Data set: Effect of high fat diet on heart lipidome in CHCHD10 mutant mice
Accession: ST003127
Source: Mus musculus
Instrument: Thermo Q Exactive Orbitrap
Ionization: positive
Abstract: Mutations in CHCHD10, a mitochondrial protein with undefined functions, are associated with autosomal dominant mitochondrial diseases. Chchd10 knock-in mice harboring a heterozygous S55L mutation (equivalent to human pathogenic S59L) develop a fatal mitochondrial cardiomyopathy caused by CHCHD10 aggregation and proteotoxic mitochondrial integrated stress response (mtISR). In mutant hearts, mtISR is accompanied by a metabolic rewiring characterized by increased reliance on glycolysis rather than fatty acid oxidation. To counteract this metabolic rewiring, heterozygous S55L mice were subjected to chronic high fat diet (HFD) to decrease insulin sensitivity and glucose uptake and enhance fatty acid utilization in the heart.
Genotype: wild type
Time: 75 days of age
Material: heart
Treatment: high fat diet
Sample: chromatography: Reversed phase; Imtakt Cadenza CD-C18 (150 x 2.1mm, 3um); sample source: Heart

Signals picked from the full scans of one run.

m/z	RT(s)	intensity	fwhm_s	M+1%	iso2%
846.6364	1338	3.4e5	6	67	-
893.7215	1339	5.8e5	17	72	-
973.8257	1339	2.4e5	18	-	-
797.7027	1339	2.2e5	11	-	-
749.5475	1341	3.9e6	6	68	20
909.7146	1341	1.9e6	8	54	-
765.5224	1341	9.5e5	7	59	-
935.7302	1341	9.2e5	7	60	-
773.6286	1341	5.6e5	7	48	-
925.6881	1341	4.1e5	6	-	-
959.8058	1341	3.6e5	25	-	-
898.7200	1341	2.7e5	20	66	-
951.7012	1341	2.3e5	6	-	-
843.7315	1342	2.2e6	13	47	16
771.6032	1342	1.3e6	8	47	-
980.2780	1342	1.2e6	8	91	87
786.6389	1342	1.1e6	8	31	-
535.3785	1342	4.6e5	8	-	-
523.3786	1342	3.1e5	6	-	-
455.3153	1342	3.1e5	7	-	-
467.3732	1342	3.0e5	12	-	-
441.2995	1342	3.0e5	8	-	-
399.2527	1342	2.6e5	11	-	-
709.5555	1342	2.6e5	7	-	-
888.7312	1342	2.4e5	8	-	-
801.6545	1342	2.3e5	5	-	-
545.4568	1342	2.3e5	7	-	-
694.5973	1342	2.2e5	10	-	-
768.6710	1343	3.7e6	10	50	14
961.7015	1343	9.4e5	10	72	27
577.4255	1343	5.2e5	10	37	-
946.8081	1343	4.2e5	11	67	-
467.3156	1343	4.1e5	8	-	-
591.4412	1343	3.2e5	9	-	-
610.6125	1343	3.1e5	7	-	-
605.4775	1343	3.1e5	14	-	-
626.5897	1343	3.0e5	8	-	-
1036.7681	1343	2.9e5	5	-	-
954.8287	1343	2.8e5	5	-	-
603.4413	1343	2.4e5	7	-	-
738.0589	1343	2.3e5	72	-	-
632.4971	1343	2.3e5	7	-	-
671.5041	1343	2.2e5	6	-	-
794.6867	1344	5.3e6	9	56	18
878.7436	1344	3.4e6	11	79	-
812.6966	1344	2.0e6	11	60	-
656.5817	1344	1.3e6	20	-	-
820.7013	1344	9.3e5	13	59	-
830.6621	1344	9.2e5	9	45	-
645.4880	1344	7.0e5	11	41	-
680.6176	1344	6.2e5	13	56	-
956.7896	1344	5.6e5	14	-	-
913.7401	1344	5.5e5	27	-	-
962.8335	1344	5.4e5	21	75	-
827.7109	1344	4.9e5	15	44	-
493.3885	1344	4.7e5	11	-	-
836.7342	1344	4.7e5	11	-	-
1002.8664	1344	4.6e5	12	-	-
495.4047	1344	4.4e5	8	-	-
1005.7943	1344	4.0e5	7	-	-
621.4869	1344	3.6e5	8	-	-
1014.7867	1344	3.5e5	11	78	-
948.8237	1344	3.4e5	13	-	-
509.3628	1344	3.3e5	12	-	-
764.5210	1344	3.1e5	9	-	-
944.6751	1344	3.1e5	10	-	-
790.5358	1344	2.9e5	21	-	-
571.4728	1344	2.7e5	12	-	-
945.7905	1344	2.7e5	12	-	-
660.9529	1344	2.6e5	49	-	-
838.6713	1344	2.6e5	12	-	-
839.6714	1344	2.4e5	11	-	-
853.7273	1345	1.6e6	13	-	-
662.6434	1345	1.5e6	11	49	-
988.8528	1345	1.5e6	11	68	-
577.5190	1345	1.5e6	11	-	-
974.8376	1345	1.1e6	11	81	-
1014.8696	1345	9.7e5	9	88	76
651.6476	1345	9.0e5	8	-	-
654.6036	1345	8.6e5	8	46	-
676.6587	1345	6.8e5	9	48	-
1000.8541	1345	6.6e5	9	-	-
838.7117	1345	4.7e5	8	69	-
986.8375	1345	4.6e5	20	57	-
911.7510	1345	4.0e5	8	-	-
952.8145	1345	3.6e5	11	-	-
620.5758	1345	3.5e5	6	-	-
661.9520	1345	3.2e5	45	-	-
1033.8023	1345	2.7e5	10	-	-
339.3451	1345	2.4e5	27	-	-
619.5658	1345	2.2e5	7	-	-
862.7486	1346	9.6e5	12	55	-
644.6345	1346	9.6e5	11	51	-
887.7312	1346	9.4e5	11	-	-
662.9470	1346	6.8e5	77	55	29
631.4930	1346	5.9e5	12	-	-
744.6477	1346	5.0e5	11	60	-
385.2732	1346	4.2e5	7	-	-
878.7777	1346	2.7e5	6	-	-
290.2687	1346	2.6e5	70	-	-
616.5782	1346	2.6e5	6	-	-
613.5705	1348	4.3e6	8	64	-
841.6801	1348	3.3e6	9	50	-
624.6281	1348	3.3e6	8	42	-
835.5993	1348	2.9e6	9	57	-
856.7177	1348	7.4e5	8	70	-
1004.7872	1348	5.7e5	9	-	-
870.6933	1348	4.6e5	8	52	-
585.4865	1348	3.4e5	6	-	-
477.4451	1348	3.4e5	7	-	-
395.3670	1348	3.3e5	4	-	-
837.7345	1348	2.9e5	13	-	-
762.5979	1348	2.7e5	11	-	-
828.6832	1348	2.6e5	12	-	-
819.6246	1349	4.9e6	8	69	15
796.6325	1349	1.6e6	12	-	-
889.7693	1349	1.5e6	14	-	-
854.7302	1349	8.9e5	15	-	-
718.6345	1349	7.6e5	13	60	-
784.6999	1349	7.4e5	8	-	-
785.7045	1349	6.6e5	7	-	-
1001.8561	1349	6.5e5	9	-	-
921.7510	1349	5.7e5	11	-	-
916.6772	1349	5.4e5	9	66	-
600.6054	1349	5.3e5	8	-	-
957.7898	1349	4.5e5	14	-	-
944.8279	1349	4.2e5	7	-	-
666.6372	1349	3.4e5	6	-	-
736.0616	1349	3.0e5	66	-	-
954.7749	1349	3.0e5	31	-	-
732.6130	1349	3.0e5	10	-	-
723.7321	1350	2.8e6	7	41	13
737.7483	1350	2.0e6	7	59	20
680.6647	1350	1.3e6	7	52	-
1056.8208	1350	1.2e6	11	51	79
658.6108	1350	1.1e6	6	-	-
338.3414	1350	9.9e5	53	-	-
726.6379	1350	9.9e5	9	44	-
709.7177	1350	9.3e5	7	-	-
694.6816	1350	8.7e5	6	-	-
843.7016	1350	8.5e5	17	57	-
961.8254	1350	7.5e5	19	-	-
899.7695	1350	7.4e5	15	-	-
698.6637	1350	5.5e5	8	-	-
673.5167	1350	5.4e5	6	-	-
633.5306	1350	3.7e5	8	-	-
1170.8512	1350	3.7e5	6	-	-
885.7367	1350	3.5e5	11	-	-
531.4077	1351	2.8e6	160	-	-
608.6695	1351	2.7e6	8	44	-
1030.7950	1351	1.6e6	11	62	29
915.7838	1351	1.2e6	13	-	-
700.6243	1351	1.2e6	7	42	-
956.8287	1351	3.9e5	22	-	-
840.7255	1351	3.7e5	6	-	-
908.7892	1352	2.7e6	23	55	23
547.4721	1352	2.1e6	8	32	-
683.5993	1352	1.8e6	7	43	-
676.6230	1352	5.9e5	7	-	-
735.6334	1352	5.7e5	9	-	-
1078.8188	1352	5.5e5	8	87	-
938.7778	1352	4.1e5	5	-	-
728.6528	1352	3.1e5	7	-	-
665.5893	1352	2.4e5	10	-	-
934.8051	1353	5.2e6	22	53	-
682.5981	1353	1.9e6	8	-	-
708.6117	1353	1.8e6	10	72	23
960.8196	1353	9.8e5	29	-	-
659.5935	1353	8.5e5	14	61	-
858.7189	1353	8.4e5	14	58	-
734.6299	1353	7.0e5	8	-	-
720.6873	1353	6.2e5	8	26	-
781.6112	1353	5.6e5	7	80	-
869.7223	1355	2.4e6	19	-	-
832.7012	1355	8.5e5	19	49	-
1055.2962	1355	6.3e5	9	102	-
758.5674	1356	5.3e6	5	44	-
801.6848	1356	4.4e6	5	46	-
786.5995	1356	3.9e6	5	55	-
782.5695	1356	3.9e6	5	59	-
759.6354	1356	3.9e6	6	54	-
808.5816	1356	3.1e6	6	36	-
784.5840	1356	3.1e6	5	-	-
837.6166	1356	1.1e6	6	-	-
896.7406	1356	1.1e6	17	-	-
734.5687	1356	1.0e6	8	-	-
838.6289	1356	9.5e5	5	-	-
776.5578	1356	8.4e5	8	-	-
752.5564	1356	7.8e5	7	-	-
663.5756	1356	7.6e5	8	-	-
794.5678	1356	7.6e5	8	-	-
636.5521	1356	7.2e5	14	-	-
1187.7516	1356	7.0e5	10	-	-
610.5389	1356	5.6e5	5	-	-
1054.2960	1356	5.2e5	12	-	-
605.5821	1356	4.7e5	7	-	-
735.4959	1356	4.6e5	3	-	-
565.5666	1356	4.5e5	8	-	-
572.5248	1356	3.5e5	24	-	-
337.2733	1357	4.4e6	14	21	-
